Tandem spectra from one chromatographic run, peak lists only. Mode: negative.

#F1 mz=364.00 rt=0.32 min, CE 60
strong (>30%): 182.03 248.97
medium (5-30%): 92.93 105.82 113.02 115.52 146.21 183.03 245.95 306.93

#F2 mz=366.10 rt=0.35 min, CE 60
strong (>30%): 248.97 366.10
medium (5-30%): 92.93 105.83 115.53 115.55 146.22 250.97 285.01 306.93

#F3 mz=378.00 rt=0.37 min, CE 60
strong (>30%): 92.93 93.58 105.83 115.53 115.55 144.87 146.22 168.99 182.03 263.10

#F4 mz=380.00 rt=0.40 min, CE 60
strong (>30%): 92.93 93.58 105.82 115.53 115.55 144.87 146.21 146.87 263.10 321.06

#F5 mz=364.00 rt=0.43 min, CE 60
strong (>30%): 182.03 248.97
medium (5-30%): 93.58 105.82 115.51 115.53 146.21 183.03 184.02 306.97

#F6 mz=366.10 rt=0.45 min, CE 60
strong (>30%): 248.97 366.10
medium (5-30%): 93.58 93.59 105.83 115.53 115.55 146.21 146.25 250.97

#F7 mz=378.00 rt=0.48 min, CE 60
strong (>30%): 77.35 105.83 115.53 115.54 115.55 144.87 146.22 146.22 182.03 263.10

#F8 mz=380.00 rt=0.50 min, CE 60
strong (>30%): 92.93 105.82 115.53 115.53 115.54 144.87 146.21 146.87 263.10 321.06

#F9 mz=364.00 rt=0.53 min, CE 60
strong (>30%): 182.03
medium (5-30%): 105.82 115.52 115.53 146.21 146.22 183.03 184.02 248.97 307.07

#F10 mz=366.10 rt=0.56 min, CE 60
strong (>30%): 366.10
medium (5-30%): 248.97
weak (<5%): 105.82 115.52 115.52 115.53 146.20 285.01 307.05 349.17

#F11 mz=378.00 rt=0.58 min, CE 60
strong (>30%): 77.33 77.34 93.57 105.82 115.52 144.87 146.21 168.99 182.03 319.13

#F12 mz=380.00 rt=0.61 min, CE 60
strong (>30%): 77.34 93.58 101.60 105.83 115.54 115.56 144.87 146.22 146.87 263.10

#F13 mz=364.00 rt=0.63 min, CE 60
strong (>30%): 182.03
medium (5-30%): 105.82 115.52 115.53 146.22 164.93 183.03 184.02 248.97 286.14

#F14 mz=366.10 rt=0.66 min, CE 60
strong (>30%): 366.10
medium (5-30%): 105.82 115.52 146.20 248.97
weak (<5%): 77.33 93.57 101.59 115.49 115.54

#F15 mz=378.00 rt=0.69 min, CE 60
strong (>30%): 101.59 105.82 115.52 115.54 144.87 146.20 168.99 174.96 182.03 319.13

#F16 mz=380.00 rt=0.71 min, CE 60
strong (>30%): 77.34 77.35 93.58 105.83 115.51 115.53 115.55 144.87 146.22 146.87

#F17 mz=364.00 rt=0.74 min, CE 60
strong (>30%): 182.03
medium (5-30%): 77.34 93.58 105.82 115.53 115.54 146.22 164.93 183.03 184.02

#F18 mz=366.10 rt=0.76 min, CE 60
strong (>30%): 366.10
medium (5-30%): 105.82 115.52 146.21 248.97
weak (<5%): 77.33 77.34 93.57 115.50 115.54

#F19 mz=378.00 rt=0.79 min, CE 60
strong (>30%): 77.33 93.57 105.82 115.52 115.54 146.20 168.99 174.96 182.03 319.13

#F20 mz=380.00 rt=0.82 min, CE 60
strong (>30%): 77.32 77.33 77.34 93.57 105.82 115.50 115.52 115.54 146.20 174.96

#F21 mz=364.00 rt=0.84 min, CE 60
strong (>30%): 182.03
medium (5-30%): 93.57 105.82 115.50 115.52 115.54 146.20 164.93 183.03 184.02

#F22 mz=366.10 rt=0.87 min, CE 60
strong (>30%): 366.10
medium (5-30%): 93.57 105.82 115.51 115.53 146.20 248.97
weak (<5%): 77.33 77.34 93.58

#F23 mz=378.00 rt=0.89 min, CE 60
strong (>30%): 77.33 105.81 105.82 115.51 115.52 146.20 146.20 168.99 174.96 182.03

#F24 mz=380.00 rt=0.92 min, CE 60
strong (>30%): 77.33 93.56 101.58 105.81 115.51 146.20 174.96
medium (5-30%): 66.05 190.95 374.27

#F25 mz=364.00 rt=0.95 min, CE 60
strong (>30%): 115.51 146.20 164.93 182.03
medium (5-30%): 101.59 105.81 115.52 146.19 166.92 307.12

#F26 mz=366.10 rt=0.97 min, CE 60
strong (>30%): 366.10
medium (5-30%): 105.82 115.52 146.20
weak (<5%): 77.33 93.57 115.54 248.97 285.01 307.12

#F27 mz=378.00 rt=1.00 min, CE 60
strong (>30%): 77.34 93.57 93.59 105.82 115.52 115.54 146.21 168.99 174.96 182.03

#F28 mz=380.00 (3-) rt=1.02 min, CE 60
strong (>30%): 77.34 93.58 105.82 115.50 115.52 146.21 174.96
medium (5-30%): 77.32 101.59 189.07

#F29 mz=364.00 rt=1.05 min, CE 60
strong (>30%): 77.33 93.57 105.82 115.50 115.52 115.54 146.21 164.93 182.03 307.12

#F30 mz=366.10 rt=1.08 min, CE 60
strong (>30%): 366.10
medium (5-30%): 93.57 105.82 115.52 146.20
weak (<5%): 77.33 115.50 115.54 285.01 307.12

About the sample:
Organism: Homo sapiens
Acquired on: Thermo Scientific LTQ Orbitrap XL
Study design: Targeted metabolomics of serum from sepsis patients with direct (pulmonary) or indirect (extrapulmonary) ARDS and healthy non-ARDS controls. The study asks which metabolites and pathways distinguish ARDS from controls and direct from indirect ARDS.
Sample: clinical group: sepsis-induced indirect ARDS; method: S1P LC-MS/MS; material: serum; factor: eARDS
Study: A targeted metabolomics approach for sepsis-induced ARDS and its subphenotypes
